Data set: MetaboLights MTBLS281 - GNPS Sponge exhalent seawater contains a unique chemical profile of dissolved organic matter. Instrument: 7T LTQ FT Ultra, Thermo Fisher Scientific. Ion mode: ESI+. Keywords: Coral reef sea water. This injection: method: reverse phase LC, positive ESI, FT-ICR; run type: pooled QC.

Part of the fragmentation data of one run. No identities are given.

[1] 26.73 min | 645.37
mass = [333.104,404.214,527.046,583.151,587.189,601.122,626.352,627.128,627.796,645.369]
rel_int = [4,3,3,3,4,7,7,15,6,100]

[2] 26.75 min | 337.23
mass = [281.163,291.066,293.061,295.105,300.992,305.051,309.118,318.137,319.113,320.067]
rel_int = [11,19,25,17,11,11,21,11,100,28]

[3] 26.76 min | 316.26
mass = [185.117,185.994,240.971,242.068,258.940,260.114,298.102]
rel_int = [9,12,28,100,4,12,8]

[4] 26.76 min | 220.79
mass = [162.101,164.026,176.193,177.119,179.036,192.062,193.128,202.037,203.114,204.154]
rel_int = [21,19,36,28,30,35,28,100,90,57]

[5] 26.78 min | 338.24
mass = [255.264,278.270,279.071,280.129,292.320,294.219,310.201,320.148,321.184,338.237]
rel_int = [10,12,11,12,14,22,17,100,45,31]

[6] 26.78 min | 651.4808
mass = [337.153,582.572,583.418,591.249,593.132,594.375,607.232,608.140,632.745,633.249]
rel_int = [100,12,12,16,11,11,26,19,12,26]

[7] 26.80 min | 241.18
mass = [148.967,167.108,184.988,213.109,223.010]
rel_int = [6,4,100,7,18]

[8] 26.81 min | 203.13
mass = [161.026,161.951,175.072,185.025,186.125,187.938]
rel_int = [11,10,21,100,10,7]

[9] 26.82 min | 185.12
mass = [80.897,120.971,130.991,139.001,149.010,157.005,166.978]
rel_int = [5,46,5,100,22,10,26]

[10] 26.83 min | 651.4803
mass = [337.221,338.271,477.148,496.290,591.292,593.404,606.395,609.207,634.224,635.186]
rel_int = [83,98,23,33,52,46,36,24,100,75]

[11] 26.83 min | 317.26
mass = [185.112,186.049,187.038,241.095,242.089,243.058,260.991,271.162,273.065,299.178]
rel_int = [6,10,16,16,39,100,16,6,6,32]

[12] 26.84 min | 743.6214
mass = [393.165,419.086,615.319,629.487,673.659,683.569,699.330,713.477,725.287,727.489]
rel_int = [16,14,21,10,14,17,18,16,100,13]

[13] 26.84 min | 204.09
mass = [125.886,137.967,161.007,162.103,163.046,167.909,176.015,186.035,187.044,189.180]
rel_int = [59,12,7,15,10,45,19,100,12,15]

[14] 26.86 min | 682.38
mass = [555.259,602.238,621.213,625.191,637.507,639.303,646.356,654.196,663.328,664.453]
rel_int = [84,51,100,54,67,55,59,76,57,82]

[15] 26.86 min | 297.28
mass = [227.100,247.141,252.050,253.189,255.142,265.195,269.183,279.154,280.280,281.144]
rel_int = [13,37,11,13,13,100,16,74,28,8]

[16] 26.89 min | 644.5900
mass = [340.119,536.916,598.111,600.260,608.465,609.291,617.212,626.241,626.813,627.385]
rel_int = [18,21,19,45,19,22,18,93,48,100]

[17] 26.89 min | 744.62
mass = [561.119,603.314,618.568,662.491,698.150,700.646,701.333,709.046,726.210,727.326]
rel_int = [21,19,34,23,37,22,55,23,100,23]

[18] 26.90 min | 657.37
mass = [305.143,343.317,585.340,595.420,610.847,612.119,613.427,621.135,639.224,640.288]
rel_int = [19,18,20,16,20,24,30,27,100,35]

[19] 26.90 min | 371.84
mass = [226.214,312.208,327.086,328.207,330.204,335.143,343.142,353.097,354.140,355.103]
rel_int = [20,20,23,16,12,13,16,63,100,20]

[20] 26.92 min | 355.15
mass = [142.862,295.256,296.168,311.179,313.170,314.117,331.071,332.211,337.107,338.093]
rel_int = [9,12,5,4,100,40,33,9,27,6]

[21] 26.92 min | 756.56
mass = [455.224,468.479,472.249,658.570,698.092,710.401,720.198,729.391,738.367,739.163]
rel_int = [32,27,30,25,27,27,39,25,46,100]

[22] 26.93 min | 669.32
mass = [355.212,493.199,541.104,567.595,611.501,626.392,632.992,639.400,650.501,651.302]
rel_int = [100,13,16,15,14,21,22,17,22,55]

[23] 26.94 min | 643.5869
mass = [384.133,525.149,582.956,585.305,599.295,605.214,625.178,625.942,626.560,643.581]
rel_int = [44,51,51,56,62,47,93,100,44,88]

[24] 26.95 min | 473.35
mass = [355.084,411.094,413.292,415.327,427.165,429.274,431.182,437.071,455.227,456.167]
rel_int = [10,5,84,8,10,13,100,6,48,20]

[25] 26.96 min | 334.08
mass = [274.015,287.133,288.030,289.096,290.198,305.203,306.210,315.111,316.141,317.165]
rel_int = [18,16,28,18,18,18,23,42,100,16]

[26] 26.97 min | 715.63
mass = [325.144,587.301,596.811,624.787,657.238,671.623,672.293,679.203,697.027,698.147]
rel_int = [26,20,19,14,33,23,24,47,100,32]

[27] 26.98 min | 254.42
mass = [195.037,196.892,208.192,209.010,212.121,213.098,226.104,227.071,236.121,237.134]
rel_int = [22,14,13,17,34,17,23,24,100,67]

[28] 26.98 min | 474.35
mass = [413.400,414.324,415.219,429.128,430.192,431.229,432.205,455.451,456.216,457.229]
rel_int = [85,62,17,15,24,100,60,12,49,31]

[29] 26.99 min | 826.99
mass = [465.295,507.279,609.303,694.482,767.566,769.412,783.272,808.238,809.181,809.779]
rel_int = [39,39,55,47,100,40,45,38,72,46]

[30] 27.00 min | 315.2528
mass = [185.048,241.086,259.001]
rel_int = [18,100,12]
